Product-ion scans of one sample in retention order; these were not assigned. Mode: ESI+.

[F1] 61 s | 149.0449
73.0474 311
75.0268 282
91.0579 999
93.0372 458
115.9703 246
116.9664 167
121.0287 361
121.0645 135
138.9865 197
149.0445 495

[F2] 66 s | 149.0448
73.0474 430
75.0266 269
91.0578 999
93.0372 476
115.9703 252
116.9659 112
121.0286 356
121.0390 125
121.0652 149
149.0451 514

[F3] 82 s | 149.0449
73.0472 452
75.0270 247
91.0579 999
93.0368 324
115.9701 225
121.0284 336
121.0382 93
136.0014 87
145.8236 80
149.0450 409

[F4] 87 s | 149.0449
73.0472 416
75.0266 300
91.0579 999
93.0373 473
115.9701 262
116.9663 130
121.0285 412
121.0392 145
138.9865 189
149.0445 571

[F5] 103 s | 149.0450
73.0474 344
75.0269 236
91.0581 999
93.0369 451
115.9700 325
116.9660 152
121.0285 437
121.0652 204
138.9858 155
149.0446 572

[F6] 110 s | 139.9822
74.0969 50
80.9457 215
98.9560 76
116.9663 999
139.9822 526

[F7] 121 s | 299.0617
91.0576 69
144.1459 51
217.9189 47
223.2500 126
267.1109 151
281.0505 83
283.0302 190
285.0281 109
299.0618 999

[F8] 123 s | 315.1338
98.1216 47
130.9452 50
141.9694 43
185.0703 99
211.0860 141
239.0804 109
247.0870 122
265.0972 66
283.1076 999

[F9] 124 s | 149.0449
73.0472 451
75.0266 217
80.9453 129
91.0579 999
93.0367 351
115.9701 345
116.9664 180
121.0287 234
138.9861 142
149.0450 491

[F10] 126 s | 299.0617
185.0704 65
211.0860 97
223.0869 325
223.1283 165
249.1031 125
267.0002 62
267.1127 999
283.0306 192
285.0297 87
299.0612 998

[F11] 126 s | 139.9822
74.0968 44
80.9456 229
98.9559 61
116.9663 999
139.9821 522

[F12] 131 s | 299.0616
223.0864 158
223.1369 147
228.8462 40
267.1133 394
268.9974 46
283.0294 264
285.0280 105
299.0617 999

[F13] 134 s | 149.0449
53.0397 114
73.0473 538
75.0265 268
91.0580 999
93.0369 556
93.0708 150
115.9699 285
121.0284 454
138.9864 142
149.0447 661

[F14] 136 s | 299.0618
66.9568 56
165.8341 54
181.8275 60
185.0709 71
223.0864 294
249.1023 113
267.1124 928
283.0302 216
285.0282 126
299.0617 999

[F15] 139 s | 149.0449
73.0474 412
75.0267 324
91.0579 999
93.0372 489
115.9704 274
116.9663 118
121.0286 441
121.0377 113
138.9874 116
149.0449 453

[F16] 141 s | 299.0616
185.0712 49
211.0864 72
223.0865 249
249.1005 103
267.1129 999
283.0299 45
299.0616 276

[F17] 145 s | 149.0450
55.0708 111
73.0473 425
75.0267 276
91.0580 999
93.0375 512
93.0703 197
115.9702 304
121.0286 368
138.9860 123
149.0446 592

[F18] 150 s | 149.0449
65.0390 125
73.0474 285
75.0266 209
91.0579 999
93.0374 413
115.9703 308
116.9665 118
121.0285 371
138.9864 131
149.0444 472

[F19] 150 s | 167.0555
64.8931 272
65.0414 271
79.0545 358
115.9699 298
167.0552 999

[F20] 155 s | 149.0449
73.0474 451
75.0267 214
91.0578 999
93.0370 356
115.9703 179
121.0286 444
121.0649 122
134.0836 109
139.0533 109
149.0447 406

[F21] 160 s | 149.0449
65.0391 192
73.0473 543
75.0267 228
91.0578 999
93.0373 560
104.0641 116
115.9702 205
121.0287 500
121.0394 234
149.0448 523

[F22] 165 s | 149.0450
73.0473 516
75.0268 315
85.9752 117
91.0580 999
93.0370 444
113.1423 127
115.9703 214
121.0287 442
121.0392 147
149.0450 536

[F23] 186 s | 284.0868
62.9824 999
67.0549 50
84.9738 48
95.0496 55
170.0176 59
269.9777 99
284.0867 191

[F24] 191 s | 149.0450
73.0473 495
75.0269 148
91.0579 999
93.0375 478
115.9700 255
121.0286 345
149.0447 502

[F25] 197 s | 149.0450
65.0395 146
73.0473 417
75.0267 253
82.9085 109
91.0578 999
93.0368 483
115.9705 267
121.0282 516
149.0450 462

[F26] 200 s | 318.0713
62.9824 999
184.1792 59
205.2283 56
318.0711 124

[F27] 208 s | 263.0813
180.0793 105
205.0756 78
206.0840 366
207.0905 94
217.0777 41
217.1048 134
230.1372 35
234.0785 54
235.0860 44
263.0810 999

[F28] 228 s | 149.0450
65.0393 172
73.0473 382
75.0266 381
91.0579 999
93.0370 424
115.9700 113
121.0284 511
121.0385 111
139.9816 99
149.0447 560

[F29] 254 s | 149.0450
65.0391 215
73.0473 423
75.0266 314
91.0577 999
93.0367 425
108.9027 120
115.9698 121
121.0286 564
121.0386 132
149.0443 666

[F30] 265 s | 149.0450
65.0396 152
73.0472 414
75.0267 210
81.0704 225
91.0580 999
93.0370 547
115.9705 132
121.0288 696
149.0448 522

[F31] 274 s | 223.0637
57.0706 170
73.0477 187
75.8818 132
79.0544 109
91.0578 314
149.0235 999
204.0319 112
223.0633 472

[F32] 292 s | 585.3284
70.0658 999
125.8522 55
213.2571 62
216.1026 252
229.1545 758
244.0972 303
257.8854 54

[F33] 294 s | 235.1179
153.0033 107
155.0190 474
156.9984 126
169.0347 861
171.0139 999
183.0504 285
197.0660 900
199.0452 465
225.0973 843
227.0766 308

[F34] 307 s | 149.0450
65.0392 194
73.0475 424
75.0270 333
91.0577 999
93.0374 515
121.0287 920
121.0392 260
149.0449 366

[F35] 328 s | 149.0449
65.0392 222
73.0473 382
75.0265 232
91.0579 999
93.0366 426
121.0287 648
121.0378 193
149.0436 511

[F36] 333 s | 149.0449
65.0390 157
73.0472 483
73.9485 117
75.0267 264
77.9921 107
91.0577 999
93.0370 309
121.0292 813
121.0392 217
149.0446 522

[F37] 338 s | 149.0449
73.0474 503
75.0268 336
91.0579 999
93.0368 432
94.8937 126
113.8921 133
121.0289 857
149.0446 450

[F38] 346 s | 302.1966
169.0352 358
171.0142 367
197.0659 668
199.0447 345
209.1020 240
223.1179 388
225.0970 695
251.1495 613
253.1281 381
279.1805 999

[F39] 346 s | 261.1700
169.0348 937
171.0139 723
195.0869 296
197.0660 999
199.0453 469
223.1181 478
225.0972 809
227.0767 250
251.1494 610
253.1285 358

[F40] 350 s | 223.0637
57.0706 127
91.0577 199
119.1094 92
149.0235 999
209.0120 116
223.0622 130

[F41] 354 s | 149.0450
65.0393 315
73.0473 270
75.0267 202
91.0578 627
93.0368 293
100.9213 86
121.0286 999
121.0390 204
149.0450 377

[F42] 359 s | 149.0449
50.0505 175
65.0391 315
73.0473 487
75.0269 174
91.0579 999
93.0372 251
121.0287 750
121.0382 175
149.0449 500

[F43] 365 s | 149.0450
56.9604 180
65.0392 403
73.0472 476
75.0268 257
91.0577 789
93.0369 431
111.0449 195
121.0285 999
121.0386 313
149.0451 593

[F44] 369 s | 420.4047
57.0706 146
71.0863 139
74.0970 999
85.1018 43
149.0236 79
150.0274 46
347.1693 42

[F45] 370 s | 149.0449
73.0471 398
75.0265 400
91.0576 715
93.0371 496
121.0285 999
121.0380 321
149.0451 556

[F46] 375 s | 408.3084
81.0191 999
94.0269 308
108.0422 105
122.0577 53
136.0728 68
150.0888 107
164.1044 95
178.1197 126
206.1512 69
250.1774 321

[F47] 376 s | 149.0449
60.8986 354
73.0473 403
77.9390 353
91.0577 435
101.0421 375
121.0285 999

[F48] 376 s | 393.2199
103.9885 73
219.7967 385
303.3202 68
307.1341 206
309.1511 320
311.1656 159
325.1453 85
327.1602 342
329.1774 999
347.1883 515

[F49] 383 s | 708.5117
57.0708 202
222.1167 213
327.0794 245
383.1380 413
439.2036 560
495.2655 999
551.3298 565
607.3929 335
656.9018 67
705.1612 66

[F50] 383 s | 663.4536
57.0705 264
147.1169 48
222.9026 61
327.0773 445
383.1404 497
439.2035 615
495.2659 999
551.3277 415
607.3900 82

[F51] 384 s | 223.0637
145.9064 480
162.1989 427
204.2094 430
223.0630 999

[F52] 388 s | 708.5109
57.0706 148
327.0781 204
383.1403 401
439.2030 591
495.2656 999
551.3281 547
607.3905 301
663.4513 85

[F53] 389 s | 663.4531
57.0706 238
327.0778 367
383.1404 499
439.2029 693
495.2656 999
551.3282 365
607.3901 77

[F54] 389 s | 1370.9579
327.0780 116
383.1404 347
439.2029 597
495.2656 999
551.3278 563
607.3904 563
663.4543 440

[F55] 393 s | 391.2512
253.0740 533
255.0530 483
269.0689 565
281.1049 783
285.0642 634
297.1004 838
313.0947 999
323.1519 800
339.1473 733
391.2515 828

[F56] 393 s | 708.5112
57.0705 171
327.0779 260
383.1403 455
439.2031 628
495.2656 999
551.3282 532
607.3898 325
663.4548 95

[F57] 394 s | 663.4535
57.0706 263
327.0777 385
383.1405 513
439.2030 694
495.2658 999
551.3284 338
607.3889 78

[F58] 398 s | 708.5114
57.0706 162
327.0785 216
383.1404 405
439.2030 594
495.2658 999
551.3286 565
607.3898 290
663.4465 63

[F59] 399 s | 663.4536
55.0285 41
57.0707 234
327.0771 368
383.1413 516
439.2034 670
495.1819 43
495.2659 999
551.3292 416
607.3866 135

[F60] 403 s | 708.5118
57.0706 200
303.3203 63
327.0768 243
376.9452 64
383.1412 440
439.2036 585
495.2659 999
551.3293 607
607.3883 366
663.4440 80

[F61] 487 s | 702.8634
90.9771 733
158.9641 696
226.9515 999
362.9251 66

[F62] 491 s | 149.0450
65.0394 390
73.0473 803
75.0524 358
91.0576 999
93.0371 649
121.0285 909
149.0446 867

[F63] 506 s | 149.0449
65.0391 141
73.0474 382
75.0269 271
91.0578 999
93.0371 438
113.9635 225
115.9704 181
121.0289 542
143.9280 157
149.0451 476

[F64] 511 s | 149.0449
72.9375 206
73.0473 462
75.0266 233
91.0579 999
93.0369 430
113.9640 215
115.9699 209
121.0283 485
131.9741 241
149.0453 412

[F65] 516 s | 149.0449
73.0472 417
75.0265 239
91.0579 999
93.0367 388
107.9064 277
115.9702 297
121.0281 511
138.9863 180
143.9277 284
149.0446 441

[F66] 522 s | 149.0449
73.0473 474
75.0268 333
91.0580 999
93.0373 669
107.9061 371
115.9702 463
121.0286 654
131.9742 214
143.9269 305
149.0445 747

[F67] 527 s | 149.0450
73.0474 442
75.0268 303
91.0579 999
93.0369 488
107.9062 295
115.9698 294
116.9662 179
121.0288 409
143.9272 272
149.0448 607

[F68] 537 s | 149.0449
73.0474 413
75.0268 283
79.9494 115
91.0579 999
93.0372 481
107.9065 142
115.9705 294
116.9664 166
121.0285 353
149.0442 486

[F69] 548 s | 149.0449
73.0472 436
75.0267 396
91.0578 999
93.0372 570
115.9704 292
116.9658 168
121.0286 400
138.9856 136
143.9265 147
149.0446 512

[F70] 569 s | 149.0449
71.9514 102
73.0473 532
75.0268 293
91.0580 999
93.0371 525
115.9704 164
116.9661 105
121.0285 327
138.9866 97
149.0449 569

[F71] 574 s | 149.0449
65.0393 150
73.0474 373
75.0269 301
91.0579 999
93.0374 501
115.9703 236
116.9663 108
121.0288 425
121.0376 96
149.0447 474

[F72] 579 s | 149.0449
73.0473 430
75.0269 287
91.0579 999
93.0370 514
107.9070 111
115.9701 261
116.9664 118
121.0286 291
143.9763 109
149.0444 547

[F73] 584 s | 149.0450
65.0391 79
73.0473 401
75.0265 230
91.0579 999
93.0373 459
115.9696 172
116.9654 104
121.0285 329
143.9272 87
149.0448 558

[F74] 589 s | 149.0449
65.0391 138
73.0474 466
75.0266 310
91.0580 999
93.0375 500
107.9059 68
115.9701 187
121.0286 239
121.0386 72
149.0449 603

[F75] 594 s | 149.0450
73.0473 408
75.0266 371
91.0579 999
93.0376 570
115.9701 238
116.9662 110
121.0286 458
121.0387 169
138.9857 120
149.0449 669

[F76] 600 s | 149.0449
73.0475 405
75.0267 281
79.8767 80
91.0579 999
93.0371 454
115.9701 224
116.9663 139
121.0285 310
138.9862 91
149.0448 559

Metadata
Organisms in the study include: Botrytis cinerea, Bacillus subtilis
MS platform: Q Exactive HF
Preparation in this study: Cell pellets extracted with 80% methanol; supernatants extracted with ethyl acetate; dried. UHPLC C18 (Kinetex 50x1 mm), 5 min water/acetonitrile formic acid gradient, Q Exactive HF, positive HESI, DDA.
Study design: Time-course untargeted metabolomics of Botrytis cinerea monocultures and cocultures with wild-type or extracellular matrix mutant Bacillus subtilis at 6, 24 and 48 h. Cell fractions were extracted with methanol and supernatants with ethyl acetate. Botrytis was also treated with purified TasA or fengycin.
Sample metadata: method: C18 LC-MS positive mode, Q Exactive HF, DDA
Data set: Botrytis-Bacillus - Interaction
Tags: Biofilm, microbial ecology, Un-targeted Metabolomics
